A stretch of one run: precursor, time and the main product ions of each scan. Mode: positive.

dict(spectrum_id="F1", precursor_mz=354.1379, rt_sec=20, mzs=[59.049, 131.028, 171.057, 189.066, 247.107, 265.117, 317.041, 319.101, 337.098, 337.135], intensities=[709, 9999, 235, 1030, 3421, 400, 446, 253, 951, 260])

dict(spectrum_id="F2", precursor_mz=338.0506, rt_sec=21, mzs=[71.039, 88.065, 115.078, 124.041, 159.044, 177.043, 179.041, 195.062, 196.061, 207.065, 221.100, 221.112, 232.044, 264.267, 265.098, 266.107, 275.123, 283.052, 285.047, 293.091, 303.121, 321.135], intensities=[1594, 2108, 619, 642, 2199, 8492, 7984, 887, 1050, 9999, 803, 705, 1274, 844, 9680, 3744, 1599, 922, 1726, 5607, 7741, 4873])

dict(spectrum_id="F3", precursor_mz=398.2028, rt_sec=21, mzs=[59.051, 115.038, 131.033, 150.972, 151.982, 152.069, 173.079, 231.126, 247.121, 289.164, 320.136, 321.114, 326.197, 326.211, 345.087, 354.173, 354.188, 357.161, 362.109, 362.120, 363.159, 381.165], intensities=[1134, 3077, 9999, 1024, 1130, 2848, 1753, 1140, 2881, 1416, 2534, 1791, 2257, 1806, 3868, 1411, 1254, 944, 951, 2581, 6897, 976])

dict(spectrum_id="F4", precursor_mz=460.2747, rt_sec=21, mzs=[112.895, 133.088, 252.861, 272.056, 291.119, 295.937, 362.112, 377.162, 377.943, 378.077, 378.098, 378.122, 378.184, 400.035, 400.065, 401.068, 401.142, 406.920, 443.168, 443.248, 443.293, 460.269], intensities=[1947, 846, 583, 1209, 625, 1891, 1046, 2668, 1069, 2087, 712, 4455, 2138, 1099, 1650, 1101, 1101, 740, 3472, 5402, 1930, 9999])

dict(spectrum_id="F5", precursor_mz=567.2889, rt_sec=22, mzs=[112.896, 136.941, 138.936, 217.107, 220.943, 260.923, 262.920, 284.968, 284.976, 300.942, 345.144, 387.079, 402.882, 402.909, 403.057, 403.071, 466.952, 469.235, 484.891, 484.924, 484.943, 485.049], intensities=[2851, 2296, 1881, 2893, 2882, 2636, 1860, 2036, 2794, 2298, 2153, 2605, 2421, 1661, 5057, 1661, 5364, 3406, 6325, 2187, 2552, 9999])

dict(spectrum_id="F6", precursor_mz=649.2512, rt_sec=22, mzs=[136.940, 138.943, 218.941, 284.976, 292.871, 294.876, 299.143, 301.117, 316.923, 331.136, 387.075, 403.051, 429.160, 484.889, 484.920, 485.061, 531.225, 551.108, 588.918, 589.138, 631.220, 649.252], intensities=[270, 255, 278, 251, 521, 242, 1390, 408, 361, 325, 296, 410, 253, 579, 290, 1324, 238, 772, 274, 274, 823, 9999])

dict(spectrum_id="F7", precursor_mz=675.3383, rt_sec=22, mzs=[112.897, 114.895, 166.950, 292.876, 294.872, 300.948, 316.922, 375.088, 397.131, 399.053, 464.953, 495.184, 511.155, 511.257, 576.956, 577.219, 615.144, 615.232, 639.161, 657.144, 657.171, 675.338], intensities=[387, 300, 347, 372, 384, 382, 514, 455, 312, 491, 241, 1077, 801, 354, 617, 633, 416, 527, 226, 544, 1015, 9999])

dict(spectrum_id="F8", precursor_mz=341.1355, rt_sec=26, mzs=[99.045, 100.051, 117.090, 118.096, 136.939, 152.063, 160.902, 176.876, 227.113, 234.142, 243.020, 243.091, 258.976, 259.040, 259.073, 269.057, 269.071, 280.951, 284.962, 306.114, 324.211, 341.134], intensities=[534, 289, 241, 71, 104, 130, 631, 1218, 67, 161, 334, 69, 54, 54, 179, 197, 55, 56, 159, 155, 680, 9999])

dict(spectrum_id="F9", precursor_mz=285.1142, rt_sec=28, mzs=[120.964, 142.080, 155.068, 171.090, 172.100, 183.074, 187.122, 198.092, 199.087, 200.093, 202.966, 213.069, 215.116, 215.129, 226.087, 227.080, 228.088, 241.075, 242.102, 243.112, 257.122, 285.116], intensities=[224, 152, 251, 206, 144, 172, 315, 892, 518, 410, 464, 162, 451, 130, 665, 327, 1900, 197, 181, 3820, 266, 9999])

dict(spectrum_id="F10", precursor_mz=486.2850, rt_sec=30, mzs=[55.057, 83.087, 100.113, 105.071, 121.065, 267.125, 387.182, 484.739, 486.285], intensities=[132, 451, 4570, 391, 127, 178, 1199, 97, 9999])

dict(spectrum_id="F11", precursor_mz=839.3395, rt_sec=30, mzs=[425.137, 453.168, 839.341], intensities=[5263, 9999, 1542])

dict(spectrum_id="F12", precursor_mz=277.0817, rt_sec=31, mzs=[67.060, 98.976, 129.066, 133.100, 149.023, 156.939, 157.011, 180.088, 216.952, 217.047, 217.074, 232.065, 242.195, 259.127, 259.134, 277.083], intensities=[161, 780, 223, 339, 1197, 614, 1105, 526, 144, 578, 578, 1418, 153, 316, 789, 9999])

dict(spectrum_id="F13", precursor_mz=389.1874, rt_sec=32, mzs=[69.034, 79.056, 94.076, 105.070, 106.075, 107.076, 120.052, 121.062, 122.070, 143.152, 165.068, 166.080, 201.044, 209.096, 265.100, 269.107, 269.136, 282.107, 283.106, 353.200, 372.314, 389.185], intensities=[176, 167, 319, 3147, 2203, 483, 155, 310, 649, 394, 453, 545, 3000, 204, 306, 270, 193, 474, 237, 265, 272, 9999])

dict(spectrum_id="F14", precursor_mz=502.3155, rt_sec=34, mzs=[88.077, 88.114, 119.086, 135.081, 281.140, 415.212], intensities=[471, 9999, 1508, 346, 325, 3125])

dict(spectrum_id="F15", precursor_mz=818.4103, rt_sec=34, mzs=[119.086, 135.081, 267.124, 281.138, 387.181, 404.207, 415.212, 432.238, 818.410], intensities=[1209, 314, 210, 572, 2741, 1520, 9999, 4753, 2497])

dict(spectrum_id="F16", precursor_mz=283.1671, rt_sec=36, mzs=[55.058, 80.976, 98.986, 102.968, 107.085, 114.960, 131.026, 135.081, 153.032, 153.076, 163.029, 171.041, 209.084, 209.099, 211.109, 223.135, 226.082, 227.094, 227.106, 265.148, 265.167, 283.169], intensities=[660, 1023, 8651, 1103, 1105, 1506, 713, 1772, 6738, 826, 909, 3608, 579, 1609, 970, 1310, 803, 651, 4262, 942, 1159, 9999])

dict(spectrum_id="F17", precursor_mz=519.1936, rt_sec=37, mzs=[437.193, 453.158, 459.159, 478.138, 519.195], intensities=[9999, 568, 563, 738, 1517])

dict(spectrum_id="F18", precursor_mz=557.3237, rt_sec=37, mzs=[143.118, 143.155, 437.201, 497.197], intensities=[2075, 9999, 350, 565])

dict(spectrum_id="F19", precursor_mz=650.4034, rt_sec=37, mzs=[86.097, 119.088, 219.174, 235.181, 236.185, 415.210, 432.239, 650.399], intensities=[441, 232, 2654, 9999, 7446, 903, 216, 5786])

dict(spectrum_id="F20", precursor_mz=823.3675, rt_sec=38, mzs=[409.162, 437.192, 823.369], intensities=[1102, 9999, 2866])

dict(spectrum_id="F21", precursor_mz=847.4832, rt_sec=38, mzs=[119.086, 120.089, 135.080, 281.138, 282.142, 295.117, 397.201, 398.203, 415.209, 416.213, 432.235, 433.240], intensities=[1490, 615, 615, 1203, 789, 367, 247, 293, 9999, 8993, 4201, 4162])

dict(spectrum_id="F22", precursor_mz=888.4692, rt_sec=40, mzs=[59.063, 415.212, 457.221, 473.266, 474.265, 852.383, 888.474], intensities=[483, 499, 1041, 6865, 9999, 784, 1094])

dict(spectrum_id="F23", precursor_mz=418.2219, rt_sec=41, mzs=[91.055, 92.058, 107.088, 108.089, 118.072, 119.086, 120.089, 121.093, 122.096, 133.066, 135.081, 136.085, 137.090, 249.111, 267.120, 279.117, 283.141, 284.145, 383.171, 383.223, 400.209, 418.220], intensities=[209, 159, 201, 162, 135, 4951, 4504, 1160, 237, 348, 667, 523, 278, 319, 206, 115, 169, 254, 175, 184, 119, 9999])

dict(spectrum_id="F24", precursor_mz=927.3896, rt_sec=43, mzs=[453.159, 513.179, 867.358, 927.379], intensities=[1754, 9999, 3999, 5190])

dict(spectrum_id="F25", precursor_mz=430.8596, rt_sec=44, mzs=[98.986, 111.044, 119.085, 133.066, 134.068, 152.080, 208.953, 210.945, 263.131, 279.125, 280.124, 297.136, 318.917, 320.918, 320.941, 395.293, 395.307, 396.197, 413.195, 414.202, 415.192, 415.222], intensities=[9999, 1119, 1836, 7155, 983, 524, 9289, 4118, 5511, 4737, 2132, 3476, 4683, 7877, 2282, 1900, 844, 1690, 3884, 8765, 2163, 3028])

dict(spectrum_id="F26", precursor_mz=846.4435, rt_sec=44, mzs=[119.086, 135.081, 281.139, 295.118, 397.201, 415.210, 432.237, 846.439], intensities=[1171, 478, 1133, 304, 334, 9999, 3137, 1200])

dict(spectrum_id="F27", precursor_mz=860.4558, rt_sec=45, mzs=[119.086, 133.102, 135.079, 281.138, 295.129, 295.151, 415.209, 429.225, 432.236, 437.194, 446.253, 474.272, 860.451], intensities=[1033, 430, 200, 446, 233, 296, 3198, 9999, 1177, 341, 4931, 579, 1957])

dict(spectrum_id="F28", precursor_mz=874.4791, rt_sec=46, mzs=[119.086, 281.139, 415.212, 432.236, 443.204, 459.173, 460.267, 874.481], intensities=[842, 403, 5327, 336, 2593, 273, 9999, 508])

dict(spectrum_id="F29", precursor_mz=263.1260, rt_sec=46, mzs=[82.998, 83.051, 95.047, 101.009, 104.995, 105.071, 107.089, 111.043, 119.087, 128.064, 133.065, 135.083, 141.067, 141.075, 143.018, 143.059, 173.098, 181.101, 199.112, 203.040, 203.074, 203.111], intensities=[2407, 2035, 967, 6413, 3469, 1781, 1156, 1831, 1083, 843, 9999, 1442, 885, 885, 6891, 8505, 2287, 1002, 4730, 1768, 4522, 8031])

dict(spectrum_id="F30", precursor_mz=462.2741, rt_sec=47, mzs=[107.086, 119.087, 120.089, 121.092, 133.066, 135.081, 136.085, 282.141, 283.143, 297.121, 398.205, 399.210, 415.209, 416.211, 417.217, 445.208, 462.275], intensities=[312, 2624, 1944, 371, 198, 941, 713, 406, 617, 186, 159, 248, 182, 1117, 7826, 579, 9999])

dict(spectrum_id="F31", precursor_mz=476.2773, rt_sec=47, mzs=[59.061, 59.068, 119.083, 119.089, 120.090, 133.088, 135.078, 185.103, 214.956, 281.053, 281.246, 297.113, 297.133, 299.255, 415.224, 417.210, 441.337, 441.371, 459.208, 459.235, 459.310, 459.366], intensities=[1136, 875, 828, 1036, 1768, 657, 883, 1292, 835, 955, 1592, 981, 981, 4269, 774, 3296, 797, 1196, 4971, 3458, 814, 9999])

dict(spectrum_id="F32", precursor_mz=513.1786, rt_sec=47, mzs=[110.976, 124.993, 155.000, 167.004, 185.011, 215.039, 217.057, 229.050, 233.049, 241.055, 245.040, 247.064, 259.064, 271.063, 275.059, 289.077, 317.062, 319.085, 379.108, 453.158, 496.220, 513.179], intensities=[143, 136, 167, 164, 306, 304, 159, 292, 284, 151, 431, 111, 225, 187, 197, 248, 116, 726, 1042, 4799, 158, 9999])

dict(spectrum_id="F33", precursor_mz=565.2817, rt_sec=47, mzs=[59.063, 393.085, 449.162, 451.163, 505.130, 509.212, 519.180, 548.210, 563.496, 565.281], intensities=[515, 484, 414, 415, 110, 1516, 56, 229, 58, 9999])

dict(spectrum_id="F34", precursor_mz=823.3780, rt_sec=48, mzs=[409.174, 437.194, 823.377], intensities=[2095, 9999, 4143])

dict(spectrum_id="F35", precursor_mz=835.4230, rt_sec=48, mzs=[287.148, 420.215, 421.220, 437.195, 835.421], intensities=[313, 402, 9999, 1341, 4736])

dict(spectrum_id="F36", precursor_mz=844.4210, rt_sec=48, mzs=[119.087, 133.065, 135.084, 263.129, 279.123, 281.133, 281.145, 295.118, 395.187, 413.198, 415.211, 430.222, 432.238, 437.192, 438.192, 453.173, 460.271, 844.428], intensities=[1155, 427, 305, 1086, 2217, 288, 279, 273, 985, 6152, 9999, 2700, 2600, 558, 294, 467, 438, 2842])

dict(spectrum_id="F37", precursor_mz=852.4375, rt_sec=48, mzs=[437.193, 438.197], intensities=[9999, 9906])

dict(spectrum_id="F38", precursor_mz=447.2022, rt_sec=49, mzs=[98.984, 119.084, 120.088, 129.051, 133.103, 134.105, 136.088, 149.095, 165.034, 208.951, 209.953, 295.146, 297.116, 318.917, 319.925, 353.190, 391.145, 429.226, 429.350, 429.897, 430.233, 447.205], intensities=[336, 976, 652, 308, 1065, 606, 442, 330, 709, 853, 575, 372, 484, 644, 1761, 1734, 1106, 374, 411, 4726, 7612, 9999])

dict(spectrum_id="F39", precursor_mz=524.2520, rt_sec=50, mzs=[331.131, 377.092, 387.194, 395.102, 433.155, 451.165, 507.227, 524.258], intensities=[1284, 598, 793, 1847, 686, 9999, 690, 1471])

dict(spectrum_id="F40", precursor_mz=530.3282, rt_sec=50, mzs=[74.100, 83.088, 88.116, 98.100, 100.113, 101.117, 115.093, 116.110, 116.143, 119.087, 342.089, 409.188, 410.181, 415.200, 431.221, 443.249, 469.117, 473.146, 474.145, 495.255, 513.251, 530.328], intensities=[332, 168, 346, 203, 431, 203, 208, 1108, 198, 290, 151, 331, 728, 458, 255, 215, 177, 925, 4558, 523, 698, 9999])

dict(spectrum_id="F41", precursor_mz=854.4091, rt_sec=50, mzs=[437.192, 438.197, 439.199, 440.201, 854.402], intensities=[4855, 8041, 9999, 4936, 6078])

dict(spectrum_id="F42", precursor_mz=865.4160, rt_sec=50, mzs=[433.172, 434.187, 437.193, 451.150, 451.208, 453.164, 865.417], intensities=[279, 264, 2993, 2103, 9999, 2458, 3769])

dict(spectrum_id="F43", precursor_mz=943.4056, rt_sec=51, mzs=[437.192, 438.202, 439.201, 473.145, 529.209, 529.354, 883.334, 943.408], intensities=[3130, 289, 336, 7363, 9999, 366, 889, 6757])

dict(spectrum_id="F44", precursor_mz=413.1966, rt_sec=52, mzs=[69.036, 105.072, 111.038, 111.046, 119.085, 129.056, 133.064, 135.081, 175.075, 263.124, 279.121, 377.300, 395.179, 413.194], intensities=[243, 449, 308, 462, 1117, 1428, 9999, 782, 232, 2873, 9364, 454, 1511, 9340])

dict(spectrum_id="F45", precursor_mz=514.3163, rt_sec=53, mzs=[55.058, 83.088, 100.114, 119.086, 135.080, 281.140, 295.116, 397.200, 415.211, 454.162, 497.366, 514.314], intensities=[96, 303, 3801, 1501, 321, 306, 89, 83, 3264, 143, 107, 9999])

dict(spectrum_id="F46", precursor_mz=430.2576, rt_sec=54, mzs=[88.113, 105.071, 119.086, 133.065, 133.100, 251.127, 263.128, 279.122, 385.202, 395.184, 413.200, 430.258], intensities=[942, 342, 387, 9999, 222, 8173, 957, 2007, 1290, 597, 3208, 9774])

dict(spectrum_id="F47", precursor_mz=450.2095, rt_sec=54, mzs=[98.985, 119.086, 135.081, 208.955, 210.949, 260.990, 293.031, 320.924, 322.923, 337.025, 337.039, 338.021, 349.095, 393.087, 394.088, 397.313, 405.160, 432.885, 433.175, 450.214], intensities=[584, 3935, 346, 551, 919, 336, 243, 889, 437, 357, 209, 589, 1208, 668, 1592, 283, 890, 3691, 9999, 4467])

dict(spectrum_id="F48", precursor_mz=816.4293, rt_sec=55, mzs=[119.087, 133.065, 135.079, 251.128, 261.113, 263.128, 281.141, 339.196, 385.203, 397.208, 402.226, 415.212, 419.189, 420.180, 432.235, 437.200, 439.251, 457.252, 474.280, 474.301, 616.174, 816.433], intensities=[1731, 1110, 402, 6855, 536, 1052, 993, 273, 4179, 660, 3762, 9999, 693, 1005, 4096, 265, 1182, 709, 906, 760, 1146, 3203])

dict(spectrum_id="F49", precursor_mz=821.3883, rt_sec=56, mzs=[407.184, 437.194, 453.172, 479.246, 821.387], intensities=[9999, 9423, 583, 245, 4262])

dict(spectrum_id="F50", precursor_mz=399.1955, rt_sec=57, mzs=[83.049, 98.979, 119.086, 120.091, 129.071, 133.063, 175.018, 180.972, 199.076, 227.045, 235.146, 256.963, 257.057, 283.106, 287.069, 299.158, 321.206, 338.966, 339.211, 343.130, 399.193], intensities=[348, 199, 2507, 274, 373, 419, 468, 236, 469, 867, 715, 745, 261, 665, 2069, 893, 269, 2257, 622, 8622, 9999])

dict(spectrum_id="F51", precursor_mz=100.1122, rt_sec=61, mzs=[53.042, 55.058, 83.088, 100.115], intensities=[435, 9999, 7987, 8051])

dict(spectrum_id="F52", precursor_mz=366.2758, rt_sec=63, mzs=[55.058, 83.087, 88.077, 88.114, 98.985, 100.113, 155.046, 211.108, 265.146, 267.172, 279.097, 349.252, 366.276], intensities=[247, 944, 1058, 4245, 2290, 7792, 826, 1030, 261, 2539, 218, 193, 9999])

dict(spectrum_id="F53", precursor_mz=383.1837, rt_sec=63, mzs=[59.063, 116.143, 130.938, 131.086, 133.062, 159.120, 187.113, 216.927, 218.952, 231.093, 233.118, 249.110, 249.128, 301.147, 322.992, 325.293, 337.184, 365.138, 365.199, 365.321, 366.171, 383.182], intensities=[659, 273, 289, 579, 2844, 717, 519, 745, 935, 384, 2938, 898, 599, 9999, 3635, 456, 696, 2174, 966, 725, 1452, 3836])

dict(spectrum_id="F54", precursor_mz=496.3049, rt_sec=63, mzs=[83.088, 100.113, 119.085, 129.053, 135.078, 184.074, 185.076, 199.110, 207.103, 263.127, 397.199, 494.750, 496.305], intensities=[225, 3059, 561, 96, 150, 173, 81, 79, 103, 3020, 3833, 83, 9999])

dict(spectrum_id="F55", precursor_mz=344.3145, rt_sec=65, mzs=[98.986, 135.043, 142.081, 152.062, 153.072, 157.102, 174.991, 185.135, 215.022, 228.096, 233.038, 250.998, 251.044, 251.055, 303.141, 309.223, 326.244, 327.009, 327.078, 327.207, 327.282, 344.318], intensities=[890, 251, 271, 444, 261, 946, 986, 526, 586, 240, 451, 1250, 453, 288, 356, 734, 370, 2357, 9999, 658, 370, 1199])

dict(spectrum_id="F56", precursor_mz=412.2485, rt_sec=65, mzs=[55.060, 74.097, 83.087, 100.112, 111.080, 119.088, 133.068, 146.159, 157.102, 171.091, 199.107, 205.093, 245.115, 261.107, 313.160, 349.311, 359.291, 371.170, 377.306, 395.182, 395.225, 412.251], intensities=[288, 411, 844, 8666, 472, 261, 1009, 289, 300, 312, 337, 257, 748, 290, 317, 335, 2605, 1208, 1028, 297, 356, 9999])

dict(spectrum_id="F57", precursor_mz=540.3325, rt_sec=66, mzs=[100.113, 104.109, 119.084, 146.979, 197.186, 207.019, 267.175, 273.269, 274.273, 278.227, 327.217, 419.944, 420.192, 441.225, 459.395, 469.377, 480.197, 480.224, 481.230, 487.378, 523.362, 538.595], intensities=[3125, 400, 748, 396, 367, 376, 534, 432, 9999, 817, 1063, 401, 535, 2577, 1119, 565, 858, 1287, 6259, 793, 746, 758])

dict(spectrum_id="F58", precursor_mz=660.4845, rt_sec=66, mzs=[88.112, 89.063, 133.087, 177.113, 185.193, 219.175, 221.150, 229.218, 267.167, 274.273, 306.245, 358.209, 394.293, 395.099, 451.149, 503.300, 543.272, 561.295, 643.247, 643.281, 643.463, 660.487], intensities=[66, 115, 282, 119, 134, 132, 84, 323, 207, 226, 123, 107, 112, 140, 170, 611, 66, 134, 143, 107, 1763, 9999])

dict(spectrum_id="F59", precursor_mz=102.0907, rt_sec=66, mzs=[58.067, 60.048, 60.084, 74.099, 102.093], intensities=[718, 9999, 1117, 438, 8256])

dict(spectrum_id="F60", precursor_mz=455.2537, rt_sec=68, mzs=[59.063, 101.117, 119.087, 133.072, 419.349, 455.255], intensities=[6572, 141, 326, 161, 255, 9999])

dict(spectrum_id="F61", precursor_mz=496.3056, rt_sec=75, mzs=[55.056, 83.087, 89.062, 100.113, 104.112, 105.112, 119.084, 124.995, 127.008, 184.067, 184.079, 185.069, 185.081, 186.080, 263.128, 397.201, 443.353, 461.375, 479.202, 479.379, 479.477, 496.308], intensities=[66, 211, 63, 2571, 100, 96, 262, 60, 81, 140, 235, 102, 96, 147, 319, 1511, 189, 173, 97, 305, 59, 9999])

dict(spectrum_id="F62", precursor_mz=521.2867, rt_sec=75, mzs=[86.097, 104.108, 105.110, 125.000, 184.073, 185.076, 258.111, 338.277, 444.260, 503.331, 519.687], intensities=[371, 1527, 346, 621, 9999, 2620, 207, 346, 256, 4201, 251])

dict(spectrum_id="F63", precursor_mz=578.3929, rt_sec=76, mzs=[104.107, 184.073, 451.165, 502.331, 520.340, 561.274, 578.394], intensities=[259, 1686, 289, 734, 9999, 275, 1273])

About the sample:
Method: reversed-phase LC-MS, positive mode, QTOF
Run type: pooled QC
Project: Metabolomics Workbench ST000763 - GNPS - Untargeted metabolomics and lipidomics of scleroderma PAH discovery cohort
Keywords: Metabolomics Workbench, ST000763, MS analysis
Accession: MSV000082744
